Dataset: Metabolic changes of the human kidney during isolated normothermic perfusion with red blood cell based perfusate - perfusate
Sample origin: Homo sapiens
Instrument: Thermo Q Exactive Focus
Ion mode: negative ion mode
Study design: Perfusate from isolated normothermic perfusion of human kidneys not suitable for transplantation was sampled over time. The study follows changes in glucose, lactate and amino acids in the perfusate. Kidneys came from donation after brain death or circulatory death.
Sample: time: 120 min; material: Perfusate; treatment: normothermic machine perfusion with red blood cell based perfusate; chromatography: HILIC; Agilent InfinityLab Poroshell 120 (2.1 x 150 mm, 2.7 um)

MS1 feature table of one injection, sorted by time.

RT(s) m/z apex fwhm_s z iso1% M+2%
351 213.114 3.0e4 8 - - -
351 159.075 8.7e4 270 - - -
353 92.034 4.1e4 4 - - -
355 89.002 1.6e5 5 - - -
355 92.034 4.1e4 3 - - -
356 89.047 1.3e5 2 - - -
356 115.021 1.3e5 3 - - -
356 89.048 1.0e5 2 - - -
358 118.927 3.9e4 9 - - -
358 89.046 1.5e5 4 - - -
359 311.070 5.6e4 39 - - -
359 92.034 4.3e4 3 - - -
360 209.129 3.5e4 109 - - -
362 89.006 3.0e4 6 - - -
362 89.047 1.4e5 8 - - -
362 92.034 4.2e4 3 - - -
363 183.004 3.5e4 44 - - -
363 115.021 1.2e5 33 - - -
364 89.002 1.3e5 7 - - -
365 364.096 2.1e5 43 1 18 -
365 105.019 4.8e4 58 - - -
365 374.066 3.9e4 35 - - -
365 148.096 1.1e5 272 - - -
366 180.078 5.8e4 234 - - -
367 92.034 4.7e4 8 - - -
367 223.054 6.1e4 35 - - -
367 427.093 4.7e4 35 - - -
370 89.002 1.1e5 5 - - -
370 155.874 6.0e4 136 - - -
370 89.046 5.8e4 1 - - -
370 105.019 4.0e4 3 - - -
371 89.047 1.1e5 8 - - -
373 132.012 1.3e5 49 - - -
374 105.019 3.7e4 3 - - -
376 92.034 5.0e4 11 - - -
378 89.002 1.0e5 15 - - -
378 105.019 4.3e4 6 - - -
380 89.046 8.4e4 5 - - -
381 105.019 4.3e4 1 - - -
382 89.001 7.8e4 3 - - -
384 105.019 4.1e4 3 - - -
385 171.947 4.4e4 51 - - -
386 326.099 6.9e4 41 1 20 -
386 105.019 3.9e4 4 - - -
386 254.220 2.9e4 21 - - -
386 125.900 2.9e4 7 - - -
388 126.905 4.4e4 233 - - -
388 264.107 3.9e4 39 - - -
389 287.051 4.1e4 42 - - -
390 89.046 7.7e4 3 - - -
391 263.103 2.4e5 42 - - -
391 333.131 3.7e4 198 - - -
391 105.019 4.9e4 4 - - -
393 157.872 3.2e4 96 - - -
393 89.002 7.4e4 12 - - -
396 89.047 6.9e4 6 - - -
399 201.057 1.1e5 43 - - -
400 151.040 3.9e4 56 - - -
400 245.894 2.6e5 56 - - -
402 105.019 4.5e4 8 - - -
403 89.002 6.2e4 11 - - -
403 104.043 4.6e4 40 - - -
405 247.892 4.3e4 39 - - -
406 105.019 4.0e4 4 - - -
407 176.983 3.8e4 81 - - -
409 140.986 8.3e4 121 - - -
414 283.078 3.8e4 60 - - -
414 283.103 3.7e4 22 - - -
414 74.033 3.5e4 196 - - -
416 170.046 4.5e4 39 - - -
417 105.019 5.6e4 11 - - -
417 89.047 4.9e4 12 - - -
417 301.238 3.0e4 97 - - -
418 256.059 3.0e4 49 - - -
427 89.002 3.9e4 20 - - -
428 162.842 6.5e4 49 - - -
430 89.002 3.1e4 3 - - -
431 382.954 3.4e4 28 - - -
433 164.839 5.6e4 46 - - -
435 244.897 3.3e4 78 - - -
435 89.047 3.4e4 21 - - -
436 373.061 7.0e4 59 - - -
436 237.014 4.0e4 57 - - -
438 457.136 3.8e4 30 - - -
439 217.878 4.8e4 109 - - -
439 276.077 1.1e5 55 - - -
439 135.045 4.4e4 454 - - -
442 116.972 6.6e4 88 - - -
442 297.079 5.7e4 55 - - -
442 119.000 3.2e4 13 - - -
442 143.991 5.4e4 83 - - -
442 71.014 1.9e5 20 - - -
444 346.025 9.1e4 51 - - -
445 71.014 1.9e5 3 - - -
446 248.080 5.2e4 7 - - -
446 119.000 3.2e4 12 - - -
449 319.006 6.6e4 43 - - -
452 245.027 3.3e4 35 - - -
453 111.020 1.1e5 359 - - -
453 119.000 3.2e4 14 - - -
